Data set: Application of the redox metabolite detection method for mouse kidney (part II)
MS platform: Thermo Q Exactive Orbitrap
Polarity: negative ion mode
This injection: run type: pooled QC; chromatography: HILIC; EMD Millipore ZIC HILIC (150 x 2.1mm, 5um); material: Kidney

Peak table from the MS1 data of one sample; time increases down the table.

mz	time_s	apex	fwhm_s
235.171	260	1.9e5	12
76.970	260	8.1e5	81
506.948	260	5.3e5	16
255.098	260	3.9e5	18
207.087	260	3.8e5	15
72.993	260	2.7e5	13
794.560	260	2.7e5	16
297.047	260	1.3e5	7
428.933	261	1.8e5	7
91.022	261	7.9e5	45
73.030	261	5.9e5	28
382.965	261	4.4e5	4
259.018	261	2.9e5	16
161.009	261	2.7e5	15
129.031	261	2.5e5	13
144.976	261	2.3e5	15
258.146	261	1.8e5	10
326.188	261	1.5e5	4
254.221	261	9.7e4	4
277.995	263	9.1e4	7
350.009	263	5.4e5	18
143.071	263	2.1e5	6
154.087	263	1.6e5	7
372.957	263	1.6e5	4
222.982	263	1.5e5	14
481.973	263	1.4e5	4
227.129	263	9.3e4	6
199.170	264	6.8e5	196
763.566	264	3.3e5	35
115.040	264	3.1e5	65
183.000	264	2.4e5	40
172.958	264	2.2e5	9
112.986	264	1.2e5	7
244.130	264	9.7e4	12
276.982	266	1.0e5	4
171.139	266	5.4e5	198
96.978	266	4.2e5	81
352.991	266	2.0e5	13
205.160	266	2.0e5	10
269.248	266	2.0e5	7
255.032	266	1.2e5	4
284.268	266	1.2e5	7
235.121	266	1.2e5	34
306.019	266	1.0e5	4
116.935	266	9.8e4	9
395.030	266	8.9e4	4
556.327	267	2.3e5	5
358.198	267	1.2e5	12
245.982	267	1.1e5	7
472.942	267	1.1e5	19
98.490	267	1.0e5	7
257.871	267	1.0e5	4
378.971	267	9.9e4	4
337.151	267	7.5e4	12
531.943	269	2.2e5	21
456.940	269	2.0e5	18
137.036	269	1.8e5	15
217.120	269	1.7e5	7
88.004	269	1.6e5	15
168.003	269	1.3e5	7
243.051	269	1.2e5	4
312.172	269	9.6e4	7
233.986	269	7.6e4	4
379.979	270	1.5e5	10
116.960	270	3.8e5	81
553.004	270	2.6e5	11
852.582	270	1.8e5	22
261.055	270	1.8e5	6
764.569	270	1.5e5	15
230.019	270	1.4e5	5
90.971	270	1.1e5	6
144.997	270	1.0e5	7
585.031	270	8.4e4	12
587.996	270	8.4e4	6
267.233	271	1.2e5	10
269.039	272	3.5e5	14
185.112	272	3.0e5	273
158.998	272	2.5e5	28
866.561	272	1.8e5	18
277.017	272	1.1e5	4
84.332	272	1.0e5	25
562.994	272	8.4e4	18
258.004	272	8.4e4	7
287.041	273	3.0e5	21
182.995	273	1.9e5	26
246.019	273	1.9e5	9
215.067	273	1.8e5	12
107.934	273	1.3e5	40
174.002	273	1.1e5	6
363.016	273	1.1e5	6
326.188	273	1.1e5	6
124.987	273	1.0e5	6
499.972	273	9.3e4	10
378.971	273	8.4e4	4
138.002	275	4.4e5	47
147.066	275	4.3e5	22
207.045	275	2.6e5	25
458.903	275	1.8e5	41
277.019	275	1.7e5	3
174.077	275	1.7e5	28
394.923	275	1.3e5	6
853.586	275	1.2e5	6
820.574	275	1.1e5	10
144.111	275	1.1e5	13
228.951	275	1.0e5	10
135.045	275	1.0e5	6
182.964	275	9.9e4	9
424.968	275	8.1e4	4
241.145	275	7.6e4	5
135.971	276	7.3e5	211
217.020	276	3.5e5	23
241.217	276	3.4e5	83
351.012	276	3.2e5	40
126.986	276	2.7e5	25
170.020	276	2.7e5	28
130.931	276	1.7e5	48
294.180	276	1.6e5	21
728.998	276	1.3e5	21
84.331	276	1.1e5	28
395.015	276	1.1e5	7
107.050	276	9.9e4	9
237.125	278	4.7e5	90
248.023	278	4.2e5	19
181.051	278	4.1e5	21
380.987	278	3.9e5	43
111.009	278	3.3e5	29
561.991	278	3.3e5	19
410.150	278	2.3e5	26
196.041	278	2.0e5	26
143.071	278	1.5e5	46
146.054	278	1.4e5	16
95.014	278	1.4e5	23
185.082	278	1.2e5	7
144.067	278	1.1e5	12
584.358	278	1.0e5	4
417.098	278	9.2e4	6
344.036	278	8.8e4	9
385.979	278	8.5e4	6
254.220	278	7.5e4	7
365.992	279	2.5e5	25
166.018	279	9.1e5	23
230.008	279	7.1e5	26
180.993	279	6.3e5	28
87.045	279	3.3e5	214
168.082	279	3.3e5	74
319.003	279	2.8e5	23
229.959	279	2.2e5	14
80.965	279	2.2e5	74
129.056	279	2.0e5	21
154.087	279	1.8e5	62
761.971	279	1.8e5	18
780.952	279	1.6e5	23
276.982	279	1.2e5	12
153.989	279	1.2e5	10
249.098	279	1.1e5	9
90.971	279	9.5e4	7
425.989	280	2.5e5	25
364.999	281	4.5e5	24
384.975	281	3.6e5	26
254.698	281	3.4e5	8
728.000	281	3.2e5	22
415.100	281	2.1e5	14
168.003	281	1.5e5	15
127.040	281	1.1e5	7
164.058	281	1.0e5	16
306.973	281	8.4e4	9
238.128	281	8.3e4	6
400.950	281	8.3e4	6
276.009	281	8.1e4	8
499.971	282	7.7e4	6
112.052	282	9.2e5	18
115.076	282	6.8e5	155
218.013	282	1.4e5	25
555.022	282	1.3e5	15
794.939	282	1.2e5	9
530.018	282	1.2e5	16
133.087	282	1.1e5	15
186.041	282	1.1e5	21
395.174	282	8.3e4	10
352.971	283	1.1e5	3
199.018	283	4.5e5	26
202.036	283	2.4e5	19
99.009	283	2.1e5	72
117.056	283	1.9e5	29
200.010	283	1.7e5	23
187.109	283	1.5e5	22
231.012	283	1.2e5	7
123.009	283	1.0e5	16
200.174	283	8.7e4	10
247.011	283	8.7e4	9
239.060	285	1.5e5	4
250.145	285	1.2e5	7
165.997	285	1.1e5	16
236.005	285	9.3e4	10
255.044	285	7.9e4	13
225.034	285	7.6e4	9
414.097	286	8.1e5	28
123.015	286	3.1e5	57
416.093	286	2.9e5	25
196.029	286	2.2e5	22
